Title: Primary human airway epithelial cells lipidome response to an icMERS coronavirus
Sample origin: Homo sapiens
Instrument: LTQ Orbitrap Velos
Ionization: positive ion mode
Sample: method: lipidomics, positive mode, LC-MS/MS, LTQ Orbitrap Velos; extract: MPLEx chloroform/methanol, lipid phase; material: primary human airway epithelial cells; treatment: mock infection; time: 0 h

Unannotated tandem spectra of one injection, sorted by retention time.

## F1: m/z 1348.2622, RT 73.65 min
dominant: 1332.5256 | major: 1290.5894, 736.8763, 764.8156, 787.9402, 1304.5049, 737.8242, 1178.3821, 1262.5139, 721.5054, 748.7234, 763.7882, 1294.2488, 1314.7413, 1068.1555, 1098.4302, 744.8240, 1014.1692

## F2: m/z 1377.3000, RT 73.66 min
dominant: 1359.4481, 764.8752 | major: 790.8596, 792.8722, 1360.5466 | minor: 1358.4819, 1341.3718, 766.8976, 1313.8129, 772.7399, 765.6467, 799.8809, 771.7417, 982.8131, 815.7223, 1137.1147, 779.6947, 700.6824

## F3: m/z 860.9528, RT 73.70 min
dominant: 843.9817 | major: 842.9790 | minor: 370.4379

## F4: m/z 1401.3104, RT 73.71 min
dominant: 1384.4080, 798.7821 | major: 799.8387, 827.8712, 840.9701, 1092.5474, 814.1018, 771.8298 | minor: 1342.7411, 815.8700, 800.9921, 750.4644, 1385.3933, 1366.9523, 797.8627, 993.7052, 1021.2736, 764.7632

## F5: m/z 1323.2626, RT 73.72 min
dominant: 1306.4083, 737.7937, 736.8032 | major: 763.7350, 722.7992, 762.8076, 1264.5615, 1289.4198, 721.8588, 765.8376, 1040.8613, 1280.4785, 592.8169 | minor: 1252.1887, 1222.7490, 1294.0632, 709.9805, 955.9791

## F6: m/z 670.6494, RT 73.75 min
dominant: 553.6974, 652.6888 | major: 610.6291, 653.5305 | minor: 553.0677, 612.6415, 639.1213, 540.2282, 565.4856, 482.4984, 551.6365, 597.5318, 541.6099, 608.7391, 576.3835, 371.3549, 525.1312, 654.3239

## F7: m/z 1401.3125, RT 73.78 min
dominant: 798.7040, 1383.6704 | major: 1382.4265, 814.8867, 770.7844, 813.9891, 1340.9569, 784.8286 | minor: 826.7887, 799.8816, 1384.5084, 1370.8379, 998.0206, 1365.8000, 824.8123, 796.8477, 1119.1382, 797.8995

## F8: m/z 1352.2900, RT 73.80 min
dominant: 765.8291, 764.8823, 1334.6550 | major: 748.7791, 1335.5210, 1069.4222, 792.6532 | minor: 722.7217, 1292.4100, 763.8479, 1097.2695, 1343.8855, 1310.5895, 602.6744, 1323.0793, 1006.2024, 1333.6141, 1026.3268

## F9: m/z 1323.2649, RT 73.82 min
dominant: 736.8217, 1306.3782, 694.8547, 1194.4321, 762.6313 | major: 1265.3370, 1247.4368, 1023.3164, 1256.8411, 315.0706, 1177.4752, 1261.5532, 1136.2083, 585.4762, 1211.2982, 1125.7990, 1278.8535, 500.2449

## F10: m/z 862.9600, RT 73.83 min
dominant: 862.9603 | minor: 563.5047, 171.1128, 760.8213, 844.9371, 732.7920, 577.5189, 746.8084, 652.0051, 484.5632, 389.8344, 106.9065, 329.1316, 201.8890, 106.8712

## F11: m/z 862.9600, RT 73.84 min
dominant: 846.0273 | major: 845.1426, 563.5866, 577.6657 | minor: 844.3035, 589.6490, 603.7415, 534.8199, 802.6116, 549.6438, 775.1584, 789.0433

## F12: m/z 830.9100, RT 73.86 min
dominant: 184.0736 | major: 562.5963, 284.2952 | minor: 340.3546

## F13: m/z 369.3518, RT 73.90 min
dominant: 243.1993, 259.2206, 287.2733, 161.1050, 233.2310, 257.2200, 135.0797, 189.1617, 203.1801 | major: 215.1431, 175.1127, 219.1980, 147.0601, 149.1021, 229.1667, 217.2111, 313.2640, 205.1930

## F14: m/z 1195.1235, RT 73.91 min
dominant: 1178.2617, 1177.2516 | major: 939.2090, 938.4598, 912.8663 | minor: 1147.4962, 915.5906, 341.3831, 840.6339, 950.0634, 966.0183, 613.8387, 1150.1641, 1157.6681, 731.8566, 695.8284, 749.7347, 549.6124

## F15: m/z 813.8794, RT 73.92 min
dominant: 795.9264, 184.1117 | minor: 787.1113, 743.8882, 561.7253, 589.8674, 730.0286, 645.8669, 755.8939, 673.8944, 687.8873, 519.6842, 617.8707, 575.7688, 393.4269, 505.6542, 701.9122, 797.0564

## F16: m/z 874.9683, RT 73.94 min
dominant: 575.6118, 857.9958, 603.6482 | major: 857.0719, 577.6382, 601.5950 | minor: 549.6653, 840.0248, 605.7476

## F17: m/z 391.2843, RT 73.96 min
dominant: 279.1724, 149.0514 | major: 113.0995, 167.0143, 261.1665 | minor: 373.4081

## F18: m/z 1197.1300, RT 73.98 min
dominant: 1179.2766, 914.8706 | major: 941.0640, 1180.2412, 913.8195, 916.9241, 890.8949, 610.5861 | minor: 939.7861, 636.5935, 888.1228, 862.9418, 1161.2919, 891.7769, 830.8448, 638.6350, 892.9994, 731.4056

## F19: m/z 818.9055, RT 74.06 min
dominant: 801.9551, 800.9344 | minor: 758.7341, 633.7233, 562.8567, 772.9850, 563.9503, 783.7478, 580.8176

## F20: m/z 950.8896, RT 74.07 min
dominant: 651.6983 | major: 933.0557, 677.7065 | minor: 933.9827, 551.6454, 649.6489, 369.4165, 820.0927, 915.7043, 671.6998, 932.3528

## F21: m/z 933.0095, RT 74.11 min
dominant: 916.0447 | major: 633.6705, 631.6401, 605.6436 | minor: 632.6816, 914.9390, 577.6788, 607.6848, 659.6854, 898.0118, 604.6451, 603.6208, 630.6472, 201.0510

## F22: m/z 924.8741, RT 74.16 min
dominant: 907.1641, 907.9875 | major: 603.6577, 625.6394, 601.7167, 651.7500, 906.2777, 864.6536, 865.6128 | minor: 908.8289, 627.7747, 890.2598, 916.4113, 577.5500, 880.2665, 665.8218, 848.7977, 799.0529

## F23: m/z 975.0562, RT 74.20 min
dominant: 958.1238 | major: 940.0928, 957.3066, 675.7971 | minor: 922.2069, 914.8906, 673.9983, 939.2108, 956.5205, 701.8286, 915.8116, 577.5076, 691.9406

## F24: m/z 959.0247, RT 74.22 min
dominant: 924.0861, 942.0504 | major: 659.7052, 941.1230, 631.6545 | minor: 603.6227, 906.0983, 657.7614, 633.7312, 923.1199, 924.9342

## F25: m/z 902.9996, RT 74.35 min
dominant: 603.5991, 885.9225 | minor: 577.6754, 629.6943, 884.5232, 605.7286, 867.9354

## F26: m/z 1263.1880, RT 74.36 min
dominant: 1247.4542 | major: 1246.4847 | minor: 1234.2075, 614.9923, 1248.2314, 484.5839, 1023.0793, 815.1594, 778.8741, 788.0275, 919.0209, 1076.0123, 1095.3138, 1097.2080, 763.7446, 421.4338, 960.2969, 982.2054

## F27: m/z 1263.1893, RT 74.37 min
dominant: 1246.3312 | major: 1245.4351 | minor: 517.5942, 1090.1885, 755.8279, 285.3029, 485.4039, 782.0275, 679.8654, 611.7443, 531.6205, 1036.0547, 1054.5543, 325.3680, 1227.4811, 1220.4484, 886.9545, 701.2817

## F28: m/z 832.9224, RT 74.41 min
dominant: 184.0737, 832.9249 | minor: 185.0782, 300.3264, 384.7649, 552.9085, 336.8620, 301.3328, 382.8305, 306.3664, 132.9489, 101.8525, 127.8663

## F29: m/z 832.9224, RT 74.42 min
dominant: 816.0216, 815.0183 | major: 355.0836, 356.2049, 184.0574, 774.8022 | minor: 786.9670, 772.9536, 465.4867, 576.7939, 702.7916, 800.9392, 719.9211, 731.7268, 503.1346, 594.7844, 504.2851, 575.6317

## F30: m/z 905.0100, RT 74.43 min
dominant: 605.6188, 888.0289 | major: 603.6262, 604.5919 | minor: 886.9080, 631.7427, 577.5854, 579.6483

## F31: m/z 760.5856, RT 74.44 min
dominant: 184.0043 | minor: 742.8696, 743.7483

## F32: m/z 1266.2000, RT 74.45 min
dominant: 1249.3020 | major: 1248.4187 | minor: 1206.2648, 1250.3297, 662.6558, 653.5662, 1013.1151, 1235.5389, 1136.0763, 681.7709, 1168.8141, 1152.3762, 1033.2527, 436.4183, 1134.4559, 1093.1479, 1087.3826, 898.8168

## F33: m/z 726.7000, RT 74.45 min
dominant: 609.6748 | major: 337.2742, 363.2896 | minor: 608.6690, 390.2756, 364.2608, 339.2878, 118.1231, 581.6437, 109.1012

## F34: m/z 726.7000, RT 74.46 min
dominant: 609.7743 | major: 708.7041, 364.3175, 390.3154, 709.6793, 608.7868 | minor: 370.3971, 369.3638, 363.3085, 666.7050, 667.6676, 371.4293, 668.6066, 337.2981, 388.2537, 581.7292

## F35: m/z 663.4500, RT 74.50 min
dominant: 646.7215, 551.3277, 356.3900, 495.2685, 644.7123, 607.3966 | major: 338.3755, 236.1624, 620.9582, 350.3710, 97.1014, 127.1317, 132.9090, 274.3186, 147.8105, 202.8435

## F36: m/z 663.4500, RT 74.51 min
dominant: 646.8466 | minor: 644.7924, 645.8455, 607.4299

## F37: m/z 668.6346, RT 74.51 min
dominant: 354.4011, 353.3976, 649.7320 | major: 355.4041, 525.7877, 650.7356, 394.8455, 352.3943 | minor: 550.7999, 453.8609, 360.8390, 358.3944, 509.7890, 444.0374, 614.0816, 98.9206, 228.0999, 171.9208

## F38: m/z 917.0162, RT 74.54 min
dominant: 900.0565, 899.2932 | major: 617.5781, 882.0297 | minor: 603.7252, 898.4879, 856.9944

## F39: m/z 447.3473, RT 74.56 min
dominant: 289.0689, 141.0747 | major: 307.1640, 85.0900 | minor: 99.1185, 431.2145, 429.4110

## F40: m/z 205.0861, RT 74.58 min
dominant: 149.0909 | major: 187.1222 | minor: 188.1748, 135.1245, 146.1397, 177.1371, 103.0888, 169.1734, 95.1280, 99.0090, 147.1929

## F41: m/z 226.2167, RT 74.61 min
dominant: 167.1954 | major: 208.1923, 86.0862, 166.0925, 150.1447, 100.1323 | minor: 141.1212, 209.2320, 184.1761, 168.1351, 123.1408, 155.1162, 182.0721, 183.1099, 180.1407

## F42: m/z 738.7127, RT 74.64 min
dominant: 720.6969 | major: 721.6013, 678.7574 | minor: 729.4612, 695.5880, 702.8774, 730.0941, 390.3362, 482.5702, 662.6639, 680.7354, 369.4441, 437.4305, 679.4500, 722.5709, 694.4991, 583.6024, 388.4206

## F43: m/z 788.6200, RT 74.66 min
dominant: 183.9843 | major: 603.5971, 770.8304 | minor: 519.6863, 769.8987, 522.6041, 533.6025, 771.7196, 185.0005, 520.7194, 728.7402, 534.6051, 503.5756

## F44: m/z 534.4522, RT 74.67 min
dominant: 516.4083 | major: 517.3721, 474.2015, 474.9991, 415.8467 | minor: 296.3386, 476.1493, 491.1379, 416.9744, 446.3965, 492.3244, 430.1128, 477.0313, 499.3922, 518.3211, 393.3421, 488.4634

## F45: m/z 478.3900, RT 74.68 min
dominant: 419.8531 | major: 360.8393, 322.9153 | minor: 304.9048, 418.8568, 102.1279, 337.2737, 437.8653

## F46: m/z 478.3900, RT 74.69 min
dominant: 460.3879, 461.3528 | major: 418.1219, 420.0204, 419.0879, 459.6745 | minor: 436.2365, 337.2778, 433.4662, 443.2721, 434.3349, 371.2485, 435.2277, 442.3161, 462.3233, 437.4749, 400.3036, 324.2576

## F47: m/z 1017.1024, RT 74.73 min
dominant: 1000.2108, 999.0355 | major: 717.8542 | minor: 982.2825, 964.2485, 716.8907, 1008.4629, 715.9216, 956.9227, 957.7170, 929.4308, 688.8479, 972.9631, 848.9060, 985.0601, 987.2115, 940.9788, 410.3543

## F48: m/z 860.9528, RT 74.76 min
dominant: 860.9528 | major: 184.0737, 356.3877 | minor: 300.3268, 247.2675, 237.2111, 684.7022, 647.1311, 517.0046, 97.1014, 778.1573, 318.8726, 426.1138, 217.1722, 332.7481, 221.0678, 601.2010, 299.0540

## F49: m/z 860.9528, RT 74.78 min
dominant: 843.9756 | major: 842.9323 | minor: 800.8296

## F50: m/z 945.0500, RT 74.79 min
dominant: 928.1093 | major: 927.2640 | minor: 926.5419, 645.6863

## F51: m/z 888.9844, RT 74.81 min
dominant: 888.9869 | minor: 589.5181 | trace: 300.3265, 184.0735, 870.9703, 95.0859, 603.5368, 576.6385, 590.6628, 97.1015, 871.9643, 109.1028, 245.8932, 757.4870, 123.1173, 752.4811, 155.9138, 475.4488

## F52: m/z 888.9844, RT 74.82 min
dominant: 871.9868 | major: 870.9231, 589.6753, 603.6434 | minor: 828.9779, 853.9996, 872.9943, 563.3547, 811.2291, 845.0334, 604.7670, 577.7261, 843.0005, 646.9293, 576.9329, 829.9158, 575.6404

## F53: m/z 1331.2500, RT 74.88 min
dominant: 1314.4453 | major: 1313.6860, 665.8973, 666.8898 | minor: 664.9026, 667.8351, 681.8511, 803.7986, 1090.1993, 928.2456, 1122.4559, 543.6227, 1232.0104, 1158.2159, 477.5706, 1312.7537, 885.9266, 749.9778

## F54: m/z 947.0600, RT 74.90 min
dominant: 930.0590 | major: 929.0941 | minor: 927.8915, 647.8051, 886.8688

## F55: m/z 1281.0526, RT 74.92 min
dominant: 1263.2692, 1028.9828 | major: 1221.2675, 694.8134, 720.7820, 912.7043, 1026.8862, 680.7820, 693.8501, 1102.8409, 1029.9674, 1207.3563, 1253.2278 | minor: 692.6581, 679.6089, 653.0004, 1111.1487, 1121.3286

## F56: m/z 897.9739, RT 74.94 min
dominant: 880.0474 | major: 880.9778 | minor: 813.9906, 827.9155, 871.1631, 589.6716, 842.0797, 701.8538, 729.9550, 837.7943, 631.7821, 799.9126, 757.8929, 505.5514, 645.7836, 533.6931, 519.6018, 881.6903

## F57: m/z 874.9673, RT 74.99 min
dominant: 575.5963, 857.9768 | major: 603.6359, 857.0233, 577.6138, 601.6643 | minor: 549.6858, 816.7822, 618.8024, 815.7599, 562.7305, 814.8137, 590.8928

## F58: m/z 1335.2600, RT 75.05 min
dominant: 1317.4352, 1318.3943 | major: 722.8683, 1275.5497, 966.4170 | minor: 812.6674, 1261.3164, 328.2972, 758.0760, 1299.6284, 1180.1732, 573.2867, 1054.8641, 912.1696, 1053.2904, 743.2300, 1018.1539, 695.9293

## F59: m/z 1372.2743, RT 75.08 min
dominant: 1355.4943, 1315.6519 | major: 1354.5059, 1356.5748, 792.8011, 1346.5588, 812.9336, 786.9061, 1050.7639, 1330.4004, 1032.0776, 1316.5087, 973.2034, 704.7200 | minor: 919.0668, 1117.1161, 1313.5217, 813.8334

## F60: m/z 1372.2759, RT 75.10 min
dominant: 1354.3148, 785.9247 | major: 784.8619, 1355.3932, 850.8021, 1312.2545, 1295.4889, 1004.2548, 1310.6942, 1104.3740, 734.8174, 812.6426, 1315.4210, 1334.0767, 1313.2386, 1046.3223 | minor: 1275.4019, 1336.4391

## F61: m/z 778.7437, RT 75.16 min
dominant: 184.0732, 760.7971, 111.1165, 164.9489, 537.8348 | major: 584.0881, 472.6505, 406.4083, 513.2253, 161.8334, 353.3603, 649.1269, 322.9281, 528.1304, 211.9236, 565.9951, 167.8140, 113.0218

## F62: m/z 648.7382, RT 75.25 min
dominant: 648.7385 | minor: 647.7276 | trace: 648.5096, 649.0049, 648.9540, 648.5449, 648.4087, 648.9101, 648.4523, 649.0536

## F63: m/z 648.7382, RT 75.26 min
dominant: 630.7426

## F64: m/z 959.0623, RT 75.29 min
dominant: 942.1202 | major: 941.2935, 659.8519 | minor: 924.0771, 603.6794, 631.7482, 657.8391, 659.2068, 899.1373, 940.4016

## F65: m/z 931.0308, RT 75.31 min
dominant: 914.1309, 631.6924 | major: 913.1973, 603.6967, 629.6581, 605.6992 | minor: 618.8278, 619.8417, 896.0693, 630.7578, 646.9142, 871.0392

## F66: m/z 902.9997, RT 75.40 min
dominant: 603.6275 | major: 886.0431 | minor: 885.0527, 629.6554, 577.7080, 601.6783, 605.7400

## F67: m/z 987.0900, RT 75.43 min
dominant: 970.1343 | major: 969.2863 | minor: 687.6836, 968.3862, 603.6130, 927.2451

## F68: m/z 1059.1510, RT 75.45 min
dominant: 1042.3506 | major: 1041.1932 | minor: 999.1793, 1024.2692, 1006.2861, 1000.0504, 1001.0995, 806.5507, 1014.9200

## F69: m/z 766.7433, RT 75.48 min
dominant: 164.0085, 625.5145, 603.5331, 120.9663 | major: 133.0858, 291.2331, 247.2069, 102.1276, 723.4927, 184.0738 | minor: 109.1001, 431.5048, 215.2448, 441.2435, 665.9102, 124.0248, 308.8543, 336.0380

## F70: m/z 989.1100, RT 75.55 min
dominant: 972.1270 | major: 971.1992 | minor: 929.0542, 689.8000, 970.4379, 954.2064, 864.9601, 688.8666, 946.6615

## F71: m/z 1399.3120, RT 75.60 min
dominant: 1383.3857 | minor: 325.0571, 313.3205, 353.2266, 466.5280, 586.6710, 1340.4714, 1102.2175, 818.9323, 766.9874, 986.9471, 1037.8492, 283.2424, 1041.0269, 1383.9923, 837.7739, 912.3699, 984.9637

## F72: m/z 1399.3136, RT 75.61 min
dominant: 1382.3799 | minor: 461.4754, 679.9949, 409.4828, 1383.5156, 1021.9792, 944.0404, 1162.3058, 784.7074, 1272.4102, 781.9637, 395.4193, 775.9905, 421.5137, 435.2851, 1053.1555, 1286.2576, 627.5920

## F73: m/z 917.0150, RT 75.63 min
dominant: 900.0253, 899.0493 | major: 617.7570, 603.7368 | minor: 857.0284, 889.1421, 857.9452, 843.4510, 615.7389, 787.8668, 829.1564, 882.0519, 591.7671

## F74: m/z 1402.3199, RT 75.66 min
dominant: 1385.3121 | minor: 1384.0492, 1385.9287, 1038.2133, 851.8114, 1346.6255, 1024.9725, 1344.7993, 819.6843, 798.5787, 823.2275, 887.1019, 1303.3662, 1341.5330, 1108.4753, 793.7738, 1024.2502, 1110.6282
